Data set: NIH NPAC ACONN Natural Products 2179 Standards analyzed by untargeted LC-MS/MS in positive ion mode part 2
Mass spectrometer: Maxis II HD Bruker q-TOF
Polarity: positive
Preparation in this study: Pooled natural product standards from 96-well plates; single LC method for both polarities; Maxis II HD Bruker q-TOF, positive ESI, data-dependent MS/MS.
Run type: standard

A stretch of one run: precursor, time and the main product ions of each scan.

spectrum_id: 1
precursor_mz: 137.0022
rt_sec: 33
m/z (Th)	rel. int.
116.0055	1774
108.9949	543
104.0145	4690
99.0060	531
96.9996	1146
95.9988	8672
95.0091	10000
88.0800	476
87.9971	750
87.9300	502
86.9921	5957
86.0027	2649
81.9925	579
78.9863	727
77.9891	2084
77.8979	442
76.9997	1278
74.0108	717

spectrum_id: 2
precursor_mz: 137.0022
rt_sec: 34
m/z (Th)	rel. int.
125.0133	683
116.0063	715
108.0093	516
105.0008	412
104.0140	4573
103.0632	451
100.9376	526
97.0025	1479
95.9982	9277
95.1068	462
95.0085	10000
94.9132	428
88.0401	428
87.9965	583
87.9282	1475
86.9921	6934
86.9318	489
86.0026	2047
77.9858	4373
76.9991	796

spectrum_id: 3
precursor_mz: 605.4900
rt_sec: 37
m/z (Th)	rel. int.
575.9924	864
575.4914	1046
566.9813	452
566.4838	748
565.9683	739
546.4921	778
545.9912	2961
545.4905	10000
536.9865	640
536.4890	641
527.4722	453
342.9132	600
321.9249	448
248.9246	519
247.9240	524
245.9440	408
188.9686	1593
172.9541	910
171.9558	563
170.9577	9541
168.9628	864
155.9338	1702
152.9471	5913
150.9506	1243
137.9220	1455
120.9466	432

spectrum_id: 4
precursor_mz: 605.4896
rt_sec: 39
m/z (Th)	rel. int.
575.9799	449
575.4934	1870
566.9393	446
566.4772	633
565.9682	1885
564.9583	464
546.4898	931
545.9915	1587
545.4917	9053
544.9963	477
536.4872	923
489.4829	428
453.9486	825
320.9204	529
256.9621	637
250.9127	583
248.9265	427
247.9298	1506
188.9684	1714
173.9472	493
172.9550	819
171.9583	668
170.9574	10000
168.9606	665
155.9355	1837
153.9470	416
152.9480	6362
137.9243	1406

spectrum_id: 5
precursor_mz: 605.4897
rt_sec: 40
m/z (Th)	rel. int.
575.9940	457
575.4911	1608
566.4894	765
565.9634	462
546.4885	1472
545.9894	2974
545.4896	5762
544.4906	422
536.9921	531
536.4844	916
527.4900	597
489.4784	662
431.9468	504
247.9315	622
188.9703	1454
175.9885	579
173.9436	660
172.9551	536
171.9574	951
170.9583	10000
168.9641	1171
155.9342	2656
153.9500	688
152.9477	4275
150.9506	804
137.9245	840

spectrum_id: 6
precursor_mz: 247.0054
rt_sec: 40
m/z (Th)	rel. int.
189.9157	1045
187.0018	5615
186.9283	5713
171.9837	517
171.9041	2070
168.9902	3953
168.9173	1962
166.9934	550
161.9957	432
159.0067	10000
153.8951	3835
143.9827	2296
143.0137	6191
142.9790	448
140.9962	3359
125.9727	1072
125.0014	3862
109.9773	751
108.9144	1024
99.0021	1156
97.0092	531
90.9024	1947

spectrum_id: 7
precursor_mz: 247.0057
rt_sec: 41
m/z (Th)	rel. int.
191.9198	678
189.9151	1738
188.0037	446
187.0013	6079
186.9803	709
186.9274	5562
173.8994	546
171.9783	652
171.9056	4514
168.9930	5034
168.9168	3186
159.0080	10000
157.0244	460
153.8964	3022
143.9843	4683
143.0126	5483
142.9708	422
141.9996	553
141.0219	550
140.9968	2793
127.9857	531
125.9736	874
125.0015	1788
109.9794	555
99.0009	706
97.0067	998
90.9039	1827

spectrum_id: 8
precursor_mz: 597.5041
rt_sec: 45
m/z (Th)	rel. int.
575.9994	744
566.9669	674
529.4459	948
528.9996	6895
528.4979	10000
520.5095	970
519.7314	944
519.4943	6260
498.4978	1736
489.4870	761
483.8250	787
473.0051	905
451.4840	1201
442.9838	753
439.3720	931
407.9324	783
395.9107	970
369.9385	683
355.2154	718
343.9424	809
321.9309	1274
306.9714	700
154.8807	879
152.9518	1500
150.9497	700
136.9723	2493
106.9552	1174
95.0115	1223

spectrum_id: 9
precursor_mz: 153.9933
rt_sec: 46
m/z (Th)	rel. int.
141.9863	3125
141.9293	482
141.0172	1178
140.9809	1085
138.9524	1151
132.0149	1781
124.9646	547
110.9870	1447
110.0089	1864
105.9987	1132
105.9152	881
102.0119	2402
101.0110	4221
99.0130	1307
97.0071	10000
90.9475	2607
88.9661	1466
79.0213	7803
78.9976	7363
72.9363	2152

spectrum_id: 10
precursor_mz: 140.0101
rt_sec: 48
m/z (Th)	rel. int.
127.9516	1641
125.9533	1168
124.9994	1084
124.9676	1947
123.0062	1580
119.0173	1375
118.0159	1138
117.0020	1221
115.0166	1061
109.9327	809
107.9642	1183
106.9522	862
102.9938	1335
99.0043	7124
97.0069	10000
79.0225	1473
78.9982	2267
76.9628	2206

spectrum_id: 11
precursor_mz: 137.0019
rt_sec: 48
m/z (Th)	rel. int.
134.0177	482
125.0104	2496
118.9934	407
117.0010	426
116.0049	1021
108.0107	1373
107.0004	445
104.0147	3477
102.9534	581
97.9922	405
97.0064	1539
95.9983	10000
95.0079	7944
87.9985	451
86.9921	7334
86.0049	2461
77.9868	4028

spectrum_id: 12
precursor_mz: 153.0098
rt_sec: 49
m/z (Th)	rel. int.
150.9619	881
141.0140	3967
140.9782	3772
140.0083	911
132.0135	2893
123.0071	3638
122.9702	1454
119.9349	803
118.9884	1146
118.0774	911
118.0204	916
114.0041	700
110.0176	2247
109.0126	872
108.9903	2590
104.9944	3530
101.0137	3845
100.0085	1107
97.0086	7520
92.9843	901
92.0089	1014
90.9483	1940
89.9503	920
88.9901	960
88.9104	1072
79.0206	1475
78.9951	10000
70.9455	646

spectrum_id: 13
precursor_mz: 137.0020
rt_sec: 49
m/z (Th)	rel. int.
120.9611	412
118.9478	486
116.9959	663
116.9581	632
116.0053	2854
108.9624	1124
105.0182	589
104.0153	5879
99.0067	1344
98.9927	746
97.0005	1284
95.9981	9888
95.0091	10000
87.9958	1058
87.9281	927
86.9930	8701
86.0019	2983
77.9876	2264
76.9985	872
70.9981	535

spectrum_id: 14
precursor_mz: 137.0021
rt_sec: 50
m/z (Th)	rel. int.
125.0084	770
116.0044	887
110.9900	545
106.9863	883
104.0146	3623
97.0045	562
95.9977	5620
95.0081	4570
87.9961	449
87.9306	539
86.9928	10000
86.0028	2515
77.9886	2581
76.9924	458

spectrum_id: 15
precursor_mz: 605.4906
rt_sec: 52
m/z (Th)	rel. int.
576.4951	715
575.4971	907
566.4937	519
565.9686	886
563.9547	413
546.4844	608
545.9854	1399
545.4897	8213
545.4382	532
544.5189	447
536.4957	1004
433.9471	1180
321.9308	561
320.9192	439
256.9750	519
248.9209	663
247.9362	560
188.9693	1625
173.9447	1226
172.9582	590
171.9580	747
170.9581	10000
168.9616	472
155.9346	1476
152.9462	5625
150.9522	737
137.9250	1438

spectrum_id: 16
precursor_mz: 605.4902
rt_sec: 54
m/z (Th)	rel. int.
575.9916	1190
575.4948	1227
567.0054	790
566.4825	1730
565.9676	577
555.4872	575
546.4985	787
545.9951	2329
545.4912	7471
544.4987	1375
536.4795	1454
528.4880	470
527.4881	645
490.4899	490
489.4861	1023
433.9490	505
321.9264	1342
250.9119	798
247.9341	1459
188.9686	1353
173.9456	523
172.9577	758
170.9576	10000
168.9690	485
155.9335	1561
152.9469	4492
137.9230	1548
72.9360	486

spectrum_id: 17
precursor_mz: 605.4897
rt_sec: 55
m/z (Th)	rel. int.
575.4926	1909
566.4879	930
565.9659	1321
546.4984	873
545.9828	1134
545.4902	9644
536.9954	698
536.4845	826
527.4860	520
489.4888	471
453.9403	522
321.9370	788
248.9194	607
247.9312	442
188.9708	1656
175.9876	675
172.9518	612
171.9613	710
170.9583	10000
168.9627	696
157.9326	440
155.9344	1426
153.9497	1118
152.9475	6240
150.9477	541
144.9912	665
137.9235	1930
123.9896	452

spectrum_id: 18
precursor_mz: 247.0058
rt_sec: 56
m/z (Th)	rel. int.
189.9174	1003
187.0033	6182
186.9289	3967
171.9059	4272
168.9916	2920
168.9186	2235
160.0148	623
159.0076	10000
153.8942	2644
152.9416	400
143.9830	2983
143.0129	3601
140.9964	1417
127.9897	597
125.0017	2666
108.9149	916
90.9038	1356

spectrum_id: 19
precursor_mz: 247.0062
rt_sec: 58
m/z (Th)	rel. int.
221.9041	431
204.9434	455
189.9106	847
187.0029	8901
186.9281	6050
171.9047	4382
168.9906	4551
168.9599	565
168.9172	3550
159.0069	10000
158.9504	415
153.8929	3059
144.9892	453
143.9821	4126
143.0116	4180
140.9931	1310
127.9855	673
125.9710	1641
124.9994	2078
109.9822	652
108.9139	1685
99.0044	667
90.9027	1266

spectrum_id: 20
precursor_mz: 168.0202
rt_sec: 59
m/z (Th)	rel. int.
151.9926	627
139.9996	762
139.0219	1526
138.9943	2301
138.0193	5425
137.0103	752
134.9563	589
129.0141	579
120.9802	2205
117.0236	729
110.9964	1008
110.0074	941
109.0060	4390
108.0164	10000
102.9711	752
101.9988	4678
101.0062	2246
100.9888	1891
100.9373	646
100.0014	7422
97.0071	640
95.0215	605
92.9962	1930
91.9879	1798
90.9468	752
90.0059	630
79.0214	953
79.0038	1107

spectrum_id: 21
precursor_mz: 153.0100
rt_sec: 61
m/z (Th)	rel. int.
141.9881	2524
141.0169	4495
140.9780	2634
139.0012	1982
137.0093	603
135.9305	537
128.9024	497
127.0011	1193
123.0093	2117
122.9692	953
122.0011	668
118.0169	2439
114.9947	546
110.0400	472
110.0200	598
109.9861	464
109.0103	3425
108.9829	1860
106.9920	941
106.9721	497
104.9963	2203
101.0131	1641
100.0076	594
97.0074	10000
90.9782	997
90.9466	541
79.0211	1278
78.9970	3633

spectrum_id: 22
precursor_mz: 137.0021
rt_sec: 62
m/z (Th)	rel. int.
125.0131	766
123.9362	890
120.9634	471
118.9450	876
116.0058	1787
113.1253	602
109.9910	631
105.0066	723
104.0134	5737
99.0029	941
97.0013	1270
95.9982	5796
95.1150	565
95.0087	10000
87.9281	1116
86.9911	4751
86.0034	3430
85.8632	1036
78.0169	409
77.9844	6240
76.9971	712

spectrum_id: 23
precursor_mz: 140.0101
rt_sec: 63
m/z (Th)	rel. int.
136.9318	994
126.9967	951
125.9704	1008
124.9990	1909
124.9644	8091
122.9853	1965
119.0157	1050
110.0109	1207
99.0043	3342
98.0232	1718
97.0067	10000
88.9922	2257
81.0160	497
80.9841	1718
76.8839	1064

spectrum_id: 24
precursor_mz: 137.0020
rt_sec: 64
m/z (Th)	rel. int.
129.1009	426
125.0110	1191
116.0048	1241
109.9905	586
108.9243	439
108.0128	589
104.9929	901
104.0149	4534
97.9928	500
95.9989	5693
95.0861	622
95.0085	10000
94.9510	536
87.9960	705
87.9283	901
86.9928	5820
86.0040	3132
80.9919	663
77.9852	1499
76.9986	1405

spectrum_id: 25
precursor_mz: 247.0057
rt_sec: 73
m/z (Th)	rel. int.
204.9355	820
189.9159	3025
187.0039	8589
186.9276	7026
185.0077	909
171.9798	875
171.9033	5581
168.9890	2617
168.9180	2817
166.9886	424
161.9865	572
159.0835	440
159.0069	10000
157.0074	735
153.9716	551
153.8944	3462
144.9844	480
144.9339	640
143.9831	4868
143.0123	6328
142.9813	1236
140.9967	4341
125.9714	482
125.0014	3396
121.9919	424
108.9142	1584
90.9024	2162
79.0203	506

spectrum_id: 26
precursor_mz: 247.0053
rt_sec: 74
m/z (Th)	rel. int.
221.9088	405
204.9392	772
189.9147	863
187.9253	764
187.0038	5615
186.9271	6128
171.9028	2119
168.9907	2251
168.9162	2244
166.9972	454
159.0074	10000
153.8935	2227
143.9839	3621
143.0120	5308
140.9965	1865
125.9709	652
125.0015	1266
109.9721	459
105.0734	656
97.0084	821
90.9034	2330
80.9933	532

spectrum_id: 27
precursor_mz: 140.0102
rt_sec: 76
m/z (Th)	rel. int.
131.9984	1825
127.9500	1627
126.9799	1768
125.9707	2051
124.9683	2306
110.9886	1980
110.0029	3535
109.9787	1499
108.9472	1740
106.9903	3042
102.0121	1924
99.0044	9194
97.0083	10000
90.9893	4370
89.0066	2532
80.9924	7383
78.9967	5488
78.9590	2362
76.9645	2037

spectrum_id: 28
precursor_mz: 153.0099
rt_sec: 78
m/z (Th)	rel. int.
141.9945	599
141.0168	5044
138.9989	2021
125.9904	575
125.9514	505
124.9982	721
123.9785	1239
123.0087	1610
118.0147	1509
116.9896	501
114.9938	746
111.9920	1125
111.0196	514
110.0174	2213
109.0154	1064
108.9921	889
106.9932	697
106.9746	1129
104.9959	1276
104.9539	1594
101.0126	2389
97.0082	10000
90.9761	1997
90.9474	815
88.9922	942
79.0191	1904
78.9958	6270
72.9353	1337

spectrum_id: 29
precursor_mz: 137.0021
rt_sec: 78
m/z (Th)	rel. int.
118.9906	508
116.0049	1664
107.9795	439
104.9991	444
104.0146	4622
97.0006	752
95.9987	8633
95.0086	10000
87.9979	595
86.9925	7202
86.0045	3040
85.9078	539
80.0119	534
78.0132	531
77.9867	570
77.0001	829

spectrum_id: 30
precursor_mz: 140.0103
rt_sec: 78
m/z (Th)	rel. int.
127.9535	1650
125.0026	2510
124.9811	930
124.9600	1580
122.9843	2146
122.9688	1015
118.9826	1556
117.0110	1232
110.9823	1797
108.9451	1201
99.0050	6978
97.0084	10000
96.9865	798
80.9894	953
78.9941	4377

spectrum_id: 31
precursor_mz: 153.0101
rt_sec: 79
m/z (Th)	rel. int.
150.9673	942
141.9839	1237
141.0143	1562
140.9804	1260
127.0000	761
123.0103	1906
122.9752	1102
110.0195	2546
109.9602	411
109.0135	1315
106.9753	1122
104.9950	1122
101.0131	573
97.0081	10000
90.9484	817
88.9940	488
88.9626	576
78.9969	3984
72.9388	466

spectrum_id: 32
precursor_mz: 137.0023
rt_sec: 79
m/z (Th)	rel. int.
134.9396	456
126.0013	704
119.9925	469
118.9468	587
117.0081	873
116.0063	1967
114.0040	583
108.9925	1202
108.9529	1064
108.0148	902
104.0145	3657
95.9989	10000
95.0092	9058
92.9829	638
87.9950	520
86.9913	5483
85.9976	950
77.9877	5752
76.9945	516
76.9187	485

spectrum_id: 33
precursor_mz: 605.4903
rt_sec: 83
m/z (Th)	rel. int.
575.4799	1680
567.4931	498
566.4860	594
565.9761	468
557.5015	463
546.4822	1725
545.9922	2646
545.4906	7910
536.4849	1229
523.9469	511
510.3860	442
489.9827	405
489.4819	1001
453.9568	546
451.9546	433
321.9356	698
248.9133	411
247.9324	1091
188.9691	1141
185.9361	464
175.9908	512
173.9443	868
170.9564	10000
168.9642	640
155.9329	1897
152.9463	4167
150.9481	721
137.9233	1293

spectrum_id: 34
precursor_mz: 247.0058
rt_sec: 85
m/z (Th)	rel. int.
204.9415	421
189.9151	2340
187.0021	6665
186.9291	3921
185.0089	592
171.9048	6509
168.9912	2566
168.9185	2373
159.0077	10000
153.8929	2281
143.9835	3474
143.0119	2766
142.9766	416
140.9954	2397
126.9238	603
125.9726	1407
125.0002	2467
117.0109	478
109.9791	815
90.9032	1611
78.9951	541

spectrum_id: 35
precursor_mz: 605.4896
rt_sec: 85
m/z (Th)	rel. int.
576.4891	721
575.4888	2529
575.4240	573
566.9685	916
566.4913	737
566.0076	779
565.9641	878
565.4833	687
546.4921	2297
545.9916	1780
545.4898	6343
544.9904	599
544.4894	1273
536.4803	1984
321.9305	758
247.9346	1704
246.9202	1054
245.9400	908
188.9675	1093
172.9513	723
171.9567	719
170.9573	10000
168.9632	786
155.9321	2344
152.9469	3804
150.9529	1017
138.9491	617
137.9228	800

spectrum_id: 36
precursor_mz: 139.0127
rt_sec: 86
m/z (Th)	rel. int.
125.0096	605
123.9788	511
122.9653	494
104.9578	586
100.9775	416
97.0073	10000
88.9911	1130
79.0195	908
78.9957	3792

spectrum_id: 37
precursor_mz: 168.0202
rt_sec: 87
m/z (Th)	rel. int.
155.0202	626
151.9971	733
150.0631	747
138.9938	1223
138.0213	2510
138.0018	458
134.9576	1124
128.9972	609
121.0159	603
120.9807	475
119.9332	419
117.0203	891
112.0109	535
111.0073	756
110.0010	2048
109.0067	1389
108.9794	645
108.0163	10000
102.9964	1338
101.9972	3210
101.0044	3030
100.0016	7383
96.0255	552
92.9888	1395
91.9864	1417
79.0183	900
78.0038	521
74.0118	405

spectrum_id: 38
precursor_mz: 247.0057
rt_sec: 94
m/z (Th)	rel. int.
231.9167	400
204.9437	460
189.9142	903
187.0022	5386
186.9288	4512
171.9837	495
171.9041	2472
169.9186	428
168.9910	2812
168.9185	3015
159.0070	10000
157.1188	404
156.9902	479
153.8945	2898
143.9854	2590
143.0116	4758
140.9968	3354
126.9256	477
124.9996	2203
124.0860	483
118.9092	544
117.0131	422
116.9143	446
106.9190	533
90.9035	2500

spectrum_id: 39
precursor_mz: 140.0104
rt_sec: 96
m/z (Th)	rel. int.
127.9895	1152
125.9536	1476
124.9650	3523
120.9897	1526
118.9942	1506
109.9909	1309
106.9664	787
103.9811	1112
99.0023	5913
97.0075	10000
93.9784	1447
90.9890	837
80.9881	3179
80.0255	1851
78.9958	3643

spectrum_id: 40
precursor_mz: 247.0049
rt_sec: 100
m/z (Th)	rel. int.
204.9413	766
189.9190	2297
187.0030	7236
186.9275	6343
171.9786	1257
171.9044	5337
168.9934	3579
168.9172	2070
159.0067	10000
158.8532	420
153.9437	406
153.8939	1826
144.0172	420
143.9846	2141
143.0131	4636
140.9958	1981
127.9801	636
126.9270	499
125.9737	625
124.9996	1985
108.9136	444
79.0264	490

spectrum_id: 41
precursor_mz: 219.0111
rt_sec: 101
m/z (Th)	rel. int.
219.0132	1389
200.9966	815
159.0066	10000
145.9743	448
143.9833	4412
140.9972	1844
138.9908	460
131.0551	514
128.9609	536
125.9709	1211
122.9845	1615
120.9878	619
104.0132	448
92.0566	475
91.0523	428
90.9793	551
79.0236	949

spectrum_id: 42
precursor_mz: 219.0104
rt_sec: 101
m/z (Th)	rel. int.
219.0138	569
201.0014	616
159.0072	10000
158.9539	973
143.9825	5200
143.9303	527
140.9956	1913
132.0690	416
125.9764	537
120.9788	527
111.0578	606
99.0025	628
97.0053	799

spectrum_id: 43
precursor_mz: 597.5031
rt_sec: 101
m/z (Th)	rel. int.
565.9658	1379
559.9855	664
545.9567	1134
543.9564	632
540.0042	610
537.5046	1003
530.7180	456
529.0555	649
529.0001	2529
528.4941	10000
519.9947	2068
519.4825	1877
519.0190	652
507.5070	1606
451.4885	818
442.4771	872
415.9850	561
395.4840	635
321.9325	453
320.9301	630
301.9180	453
245.9382	538
237.0034	504
173.0025	755
154.9841	1074
150.9839	461
137.9241	504
136.9765	897

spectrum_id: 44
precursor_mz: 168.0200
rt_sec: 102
m/z (Th)	rel. int.
138.9833	782
138.0188	3540
136.0424	814
134.9649	792
132.0045	657
131.0089	818
120.9824	1484
118.0101	680
112.9727	811
111.0052	630
110.0072	2524
109.0129	1156
108.0162	10000
106.9365	768
102.9994	624
102.1093	696
101.9978	9834
101.0088	2715
100.9905	2131
100.0001	6260
99.0105	985
97.0143	828
92.9918	2732
91.9866	2203
88.0164	719
87.0208	2578
85.9548	857
78.0126	1120

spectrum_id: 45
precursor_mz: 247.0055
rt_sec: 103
m/z (Th)	rel. int.
204.9346	543
201.0167	422
189.9167	2252
187.0368	466
187.0038	5347
186.9284	6514
186.8890	531
173.9029	679
171.9033	5386
169.9206	667
168.9921	3406
168.9187	5264
159.0073	10000
153.8952	2847
148.9586	439
148.0916	439
143.9825	2761
143.0114	4033
142.9780	485
140.9960	1648
131.0826	815
126.9249	554
125.9719	531
124.9991	1321
108.9132	1318
99.0027	501
90.9037	1371

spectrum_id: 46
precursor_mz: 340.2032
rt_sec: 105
m/z (Th)	rel. int.
340.2030	10000
309.1773	743
308.1762	6802
297.1589	3760
268.1347	1656
265.1328	3872
255.1198	443
254.1180	1161
252.1011	554
240.1151	438
237.1409	822
236.1095	1416
222.0913	1969
220.1159	860
220.0759	1290
209.1175	472
208.1140	1765
197.1138	447
195.1026	1121
194.0985	4058
194.0645	923
193.0885	1161
182.0974	604
169.0861	406
168.0817	2629
167.0738	1198
106.0670	414
82.0614	532

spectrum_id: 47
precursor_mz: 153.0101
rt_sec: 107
m/z (Th)	rel. int.
141.9883	1891
141.0154	1543
140.9807	3347
132.9670	454
132.0174	410
127.0040	754
126.9762	695
125.1070	1080
123.9760	498
123.0080	1925
122.9702	901
119.9176	551
118.0154	2681
110.0181	1124
109.0099	1471
106.9715	1707
104.9935	1312
101.0144	2551
97.0066	10000
93.0396	742
92.9964	488
90.9829	914
89.9067	642
87.8948	410
79.0182	757
78.9956	1929
77.0386	642
74.9232	670

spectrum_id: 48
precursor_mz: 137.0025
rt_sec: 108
m/z (Th)	rel. int.
117.0638	457
116.9943	511
116.0065	1853
113.0127	488
109.9899	586
109.0522	454
105.0031	423
104.0141	6787
98.9963	668
97.0060	1362
96.0791	712
95.9990	5391
95.0094	10000
88.9934	403
87.9597	439
86.9937	6157
86.0023	2294
79.0197	415
77.9859	2505
77.9591	480
74.0074	508

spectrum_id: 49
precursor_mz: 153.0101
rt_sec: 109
m/z (Th)	rel. int.
142.9973	961
141.9909	1879
141.0188	2532
140.9822	3074
138.9998	623
128.9459	566
127.0446	558
127.0030	470
123.0035	1290
118.9708	417
118.0212	1290
114.0041	671
110.0190	2098
109.0123	645
108.9909	1655
108.9580	873
104.9893	900
101.0151	3384
100.9464	619
97.0071	10000
92.0068	1146
90.9801	637
89.9036	671
78.9958	2450
70.9399	584

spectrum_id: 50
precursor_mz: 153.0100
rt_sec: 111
m/z (Th)	rel. int.
150.9636	1082
148.9524	858
141.9902	1318
141.0156	4810
140.9799	5547
139.0005	2593
132.9522	935
123.9802	759
123.0069	3169
122.9718	1903
121.0263	919
118.0156	1499
110.0234	1548
109.0110	1637
108.9918	2625
108.9559	625
107.9955	727
104.9950	4121
102.9950	780
101.0133	2168
100.9432	1364
97.0070	10000
96.9866	882
90.9982	649
90.9772	906
90.9480	1866
88.9186	943
78.9959	4250

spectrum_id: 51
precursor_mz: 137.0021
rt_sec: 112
m/z (Th)	rel. int.
125.0090	795
122.9981	474
116.0056	1088
108.0103	453
104.0175	2947
96.9987	1638
96.0537	483
95.9978	5356
95.0101	10000
94.9888	620
86.9922	6968
86.0016	2283
85.9875	1129
81.9479	421
79.0217	444
77.9842	1998
77.0008	688
